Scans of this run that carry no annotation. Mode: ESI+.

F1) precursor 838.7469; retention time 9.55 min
313.2736 = 15; 491.4027 = 21; 493.4247 = 58
521.2520 = 13; 523.4667 = 28; 547.4725 = 25
551.4998 = 24; 565.4238 = 36; 565.4723 = 23
565.4899 = 36; 575.4938 = 35; 577.5166 = 43
593.5173 = 16; 593.5369 = 16; 599.4919 = 18
623.5009 = 52; 761.4944 = 100; 773.5231 = 13
773.5464 = 58; 773.5891 = 24; 791.5525 = 67
838.7546 = 98

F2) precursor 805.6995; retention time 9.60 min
59.0642 = 14; 184.0716 = 4; 223.0482 = 4
491.4177 = 15; 493.4240 = 28; 519.4470 = 8
547.4581 = 6; 573.4838 = 12; 575.5051 = 7
599.4841 = 4; 601.5190 = 12; 601.5460 = 3
603.5289 = 5; 604.5654 = 5; 622.4880 = 6
727.6113 = 4; 745.5331 = 3; 745.6183 = 22
746.4896 = 5; 787.6692 = 22; 787.7698 = 4
805.6967 = 100

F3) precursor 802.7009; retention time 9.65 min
184.0730 = 21; 264.2662 = 23; 481.4172 = 12
481.4266 = 9; 502.4990 = 23; 505.4197 = 22
520.5181 = 14; 522.5143 = 20; 522.5383 = 12
529.4263 = 20; 543.4387 = 8; 545.4727 = 13
547.4686 = 29; 552.4953 = 11; 561.4860 = 14
563.4948 = 11; 573.4792 = 28; 575.4992 = 74
601.5159 = 28; 784.7515 = 100; 785.6619 = 23
795.6517 = 94

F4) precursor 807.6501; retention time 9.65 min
184.0738 = 13; 624.5087 = 1; 722.5143 = 1
744.4618 = 8; 747.5013 = 1; 748.5681 = 1
772.6484 = 2; 789.5848 = 2; 805.0029 = 2
807.6517 = 100

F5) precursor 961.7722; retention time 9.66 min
59.0659 = 3; 431.3167 = 5; 517.3403 = 1
615.4937 = 2; 616.5159 = 3; 648.5203 = 2
649.5072 = 2; 649.5301 = 6; 650.5178 = 16
650.5515 = 2; 662.4859 = 3; 767.5615 = 1
859.6895 = 1; 901.7667 = 2; 916.6962 = 1
916.7390 = 1; 920.5869 = 2; 926.7937 = 7
944.7228 = 4; 944.7582 = 5; 944.7997 = 5
961.7766 = 100

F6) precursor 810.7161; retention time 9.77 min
184.0737 = 100; 520.4430 = 5; 523.4623 = 14
523.4833 = 7; 523.5046 = 8; 530.4277 = 6
530.5301 = 4; 537.4440 = 7; 551.5049 = 91
579.5346 = 16; 605.5311 = 4; 627.5157 = 8
751.5175 = 5; 751.5723 = 14; 793.6832 = 9

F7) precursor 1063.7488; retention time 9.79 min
114.9489 = 1; 116.9689 = 1; 116.9753 = 2
195.0356 = 52; 195.0603 = 3; 781.6501 = 1
781.6817 = 1; 827.7892 = 5; 847.6617 = 1
873.7203 = 1; 899.6866 = 4; 978.8121 = 1
1003.7781 = 5; 1063.7495 = 100

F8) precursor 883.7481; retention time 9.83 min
59.0630 = 2; 561.4828 = 1; 573.4887 = 1
578.5200 = 1; 589.5182 = 4; 593.4551 = 2
595.4649 = 2; 597.4858 = 3; 599.5084 = 2
601.4933 = 1; 603.4976 = 6; 605.5121 = 2
605.5461 = 1; 617.4750 = 1; 619.4728 = 1
689.5828 = 2; 798.6473 = 2; 798.6652 = 3
798.6912 = 2; 873.6908 = 29; 883.7449 = 100

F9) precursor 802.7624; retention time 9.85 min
184.0743 = 7; 185.0773 = 2; 282.2800 = 5
495.4416 = 4; 501.3897 = 4; 519.4424 = 4
520.5066 = 42; 529.4257 = 4; 538.5212 = 9
548.4693 = 4; 564.5175 = 3; 564.5351 = 8
564.5705 = 2; 569.4507 = 3; 574.4892 = 4
579.5336 = 9; 784.5743 = 6; 784.6862 = 3
784.7013 = 5; 797.6581 = 26; 797.6944 = 6
802.7590 = 100

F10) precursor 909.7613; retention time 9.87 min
59.0660 = 5; 577.5256 = 1; 597.4711 = 2
597.4930 = 1; 599.4982 = 2; 601.5078 = 1
615.5351 = 1; 619.4689 = 4; 621.4840 = 3
621.5084 = 1; 639.2320 = 2; 824.6745 = 29
865.6867 = 1; 891.8523 = 1; 892.7308 = 1
899.7058 = 41; 899.7590 = 2; 899.7726 = 1
906.7763 = 1; 909.7639 = 100

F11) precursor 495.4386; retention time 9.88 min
57.0731 = 2; 85.1032 = 1; 195.0570 = 3
259.0652 = 15; 495.4398 = 100

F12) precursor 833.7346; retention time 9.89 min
59.0646 = 7; 184.0708 = 2; 505.3121 = 1
521.4534 = 2; 536.4550 = 1; 537.5097 = 1
543.4399 = 2; 547.4674 = 1; 567.4412 = 1
569.4548 = 2; 573.4990 = 1; 576.4789 = 2
576.5060 = 1; 577.5136 = 2; 605.5189 = 1
757.5846 = 2; 774.5054 = 2; 799.6267 = 2
815.6793 = 2; 816.6576 = 4; 823.6750 = 47
833.7301 = 100

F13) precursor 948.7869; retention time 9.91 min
262.2299 = 1; 449.3632 = 1; 491.3732 = 3
493.3885 = 5; 503.4084 = 4; 505.4276 = 1
600.5104 = 1; 601.5136 = 5; 602.5231 = 3
603.5263 = 11; 649.5068 = 2; 650.5184 = 2
679.5809 = 1; 761.6576 = 4; 771.6041 = 1
792.6686 = 3; 802.6896 = 2; 803.7051 = 4
814.6859 = 1; 931.7391 = 1; 931.7739 = 3
948.7786 = 100

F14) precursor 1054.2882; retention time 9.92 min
125.0000 = 3; 184.0738 = 27; 185.0779 = 3
221.0838 = 1; 221.0975 = 2; 281.0537 = 13
295.0937 = 10; 341.0085 = 1; 355.0693 = 24
429.0969 = 15; 503.1167 = 6; 666.0073 = 2
860.0248 = 4; 1037.2533 = 9; 1054.2904 = 100

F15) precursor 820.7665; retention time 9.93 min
520.4451 = 35; 521.4499 = 62; 522.4583 = 73
523.4642 = 93; 524.4741 = 50; 525.4769 = 46
545.4555 = 22; 546.4585 = 70; 547.4630 = 96
548.4745 = 35; 549.4773 = 49; 551.4924 = 15
573.4868 = 14; 574.4907 = 61; 575.4930 = 100
576.5054 = 31; 577.5095 = 42; 602.5217 = 20
603.5248 = 33; 605.5403 = 14; 785.6919 = 14
803.7005 = 55

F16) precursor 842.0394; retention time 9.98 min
261.2258 = 8; 263.2542 = 23; 264.2680 = 15
265.2928 = 8; 266.2836 = 34; 452.9964 = 40
553.4614 = 11; 554.5206 = 66; 561.5723 = 100
568.4973 = 22; 571.4710 = 67; 629.9995 = 59
824.0117 = 27; 824.0522 = 54

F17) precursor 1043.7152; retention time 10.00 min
195.0318 = 1; 846.9891 = 3; 849.6951 = 100
875.7527 = 2; 901.7004 = 2; 927.7239 = 1
949.7363 = 3; 949.7661 = 2; 1043.7292 = 36

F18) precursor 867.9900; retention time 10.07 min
549.4815 = 14; 550.4916 = 11; 550.5026 = 12
552.4973 = 29; 552.5169 = 14; 553.5177 = 21
554.5024 = 12; 578.5165 = 35; 579.5290 = 100
580.5266 = 50; 580.5688 = 10; 587.5085 = 10
591.5363 = 8; 592.5179 = 8; 594.5175 = 9
597.4934 = 17; 599.5079 = 26; 599.5450 = 11
608.5536 = 11; 849.7725 = 10; 850.7602 = 14
853.7239 = 46

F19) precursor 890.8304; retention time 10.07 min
262.2542 = 1; 264.2706 = 1; 265.2543 = 1
549.4871 = 1; 575.5021 = 17; 577.5158 = 28
591.4955 = 5; 601.5207 = 1; 601.6193 = 2
603.5338 = 100; 608.5994 = 3; 610.4838 = 1
610.5970 = 3; 619.5379 = 2; 872.8413 = 3
873.7537 = 4; 887.9268 = 1; 887.9990 = 1
890.8420 = 18

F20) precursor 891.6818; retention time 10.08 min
575.5016 = 5; 576.4997 = 5; 576.5299 = 1
577.4763 = 1; 577.5183 = 5; 578.5217 = 11
591.4945 = 1; 592.4916 = 2; 592.5096 = 1
602.6264 = 1; 603.5319 = 22; 604.5374 = 31
609.5970 = 1; 610.5986 = 1; 611.6007 = 1
617.4875 = 1; 617.5173 = 1; 873.8188 = 2
873.8834 = 2; 874.7491 = 3; 888.8597 = 1
891.6911 = 100

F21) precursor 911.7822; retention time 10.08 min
59.0646 = 4; 597.4858 = 1; 599.5056 = 4
601.5040 = 2; 601.5221 = 2; 619.4658 = 3
621.4845 = 5; 623.4972 = 1; 623.5140 = 1
626.5042 = 1; 631.6216 = 2; 818.5122 = 1
826.6912 = 12; 853.7226 = 1; 864.6278 = 1
893.8135 = 1; 893.8746 = 1; 901.7194 = 69
908.8580 = 1; 909.8248 = 1; 911.7764 = 100

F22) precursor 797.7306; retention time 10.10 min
494.4303 = 2; 495.4369 = 4; 496.4417 = 9
497.4478 = 14; 498.4472 = 9; 522.4604 = 6
523.4645 = 11; 524.4655 = 14; 525.4781 = 5
526.4764 = 4; 549.4727 = 3; 550.4932 = 3
551.4918 = 7; 552.4948 = 9; 577.5231 = 2
578.5106 = 2; 579.5253 = 9; 580.5206 = 6
580.5471 = 2; 606.5543 = 2; 608.5679 = 2
797.7273 = 100

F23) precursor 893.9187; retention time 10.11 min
575.4999 = 26; 576.3758 = 17; 576.5038 = 37
577.5144 = 31; 578.5185 = 80; 579.5247 = 100
580.5270 = 73; 599.4964 = 11; 604.5329 = 25
605.5416 = 53; 606.5408 = 46; 613.5888 = 12
620.5267 = 11; 825.6960 = 10; 827.7152 = 13
828.6425 = 17; 828.6804 = 10; 858.7067 = 28
876.6857 = 9; 876.7485 = 30; 879.7247 = 14
879.7603 = 9

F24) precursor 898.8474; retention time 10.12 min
337.2756 = 5; 549.4861 = 5; 550.4875 = 12
551.4944 = 12; 575.5018 = 24; 576.5060 = 57
577.5090 = 54; 597.4873 = 12; 598.4884 = 42
599.4969 = 55; 600.5035 = 52; 601.5113 = 73
602.5218 = 44; 603.5256 = 45; 604.5359 = 5
623.5044 = 6; 624.5066 = 19; 625.5088 = 30
626.5250 = 12; 627.5241 = 14; 863.7448 = 11
881.7504 = 100

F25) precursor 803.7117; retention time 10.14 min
175.1434 = 2; 184.0682 = 3; 221.0524 = 1
263.2351 = 4; 285.2387 = 1; 313.2713 = 4
473.3252 = 4; 491.3412 = 2; 501.4846 = 1
509.4821 = 7; 521.4628 = 5; 523.4588 = 3
523.4797 = 15; 547.4724 = 26; 549.4883 = 8
575.4966 = 15; 575.5287 = 3; 577.5242 = 4
743.4482 = 2; 743.6102 = 6; 785.6880 = 16
803.7077 = 100

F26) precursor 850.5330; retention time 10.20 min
184.0728 = 3; 548.4714 = 56; 549.4829 = 42
549.5038 = 9; 550.4908 = 64; 551.4938 = 33
551.5148 = 7; 552.5034 = 52; 553.5013 = 81
553.5148 = 22; 573.4727 = 9; 573.5064 = 9
573.5369 = 9; 574.4894 = 61; 574.5287 = 13
575.4932 = 79; 576.5063 = 100; 577.5046 = 22
579.5098 = 13; 605.5527 = 14

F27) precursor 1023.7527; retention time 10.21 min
116.9698 = 4; 126.9403 = 2; 168.9807 = 6
195.0369 = 100; 255.2308 = 2; 877.7260 = 14
878.7230 = 10; 878.7523 = 7; 898.8009 = 14
963.7859 = 21; 1023.7578 = 54

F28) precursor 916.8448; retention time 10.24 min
262.2549 = 2; 264.2652 = 1; 575.5045 = 4
601.5131 = 2; 603.5337 = 8; 605.5494 = 100
612.6064 = 4; 615.4997 = 3; 617.5114 = 4
898.8617 = 5; 899.7685 = 15; 905.7412 = 6

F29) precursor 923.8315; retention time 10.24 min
311.2371 = 6; 313.2719 = 5; 339.2886 = 5
575.5025 = 38; 576.5053 = 60; 577.5174 = 65
578.5215 = 100; 601.5159 = 16; 602.5204 = 28
603.5334 = 6; 604.5371 = 13; 622.4887 = 5
623.5012 = 15; 624.5057 = 31; 625.5172 = 9
626.5208 = 19; 628.5353 = 4; 649.5176 = 18
650.5210 = 47; 888.7517 = 4; 906.7604 = 47
920.8494 = 7

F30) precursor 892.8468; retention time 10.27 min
262.2541 = 15; 264.2698 = 7; 549.4966 = 2
575.5038 = 4; 577.5192 = 42; 590.5243 = 2
593.5136 = 3; 605.5507 = 5; 610.4916 = 3
611.4933 = 3; 612.5040 = 4; 612.6077 = 21
619.5303 = 4; 857.7166 = 2; 866.7274 = 19
889.8844 = 2; 892.8479 = 100

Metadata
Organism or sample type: Homo sapiens
Method: QTOF positive mode
Material: plasma
Title: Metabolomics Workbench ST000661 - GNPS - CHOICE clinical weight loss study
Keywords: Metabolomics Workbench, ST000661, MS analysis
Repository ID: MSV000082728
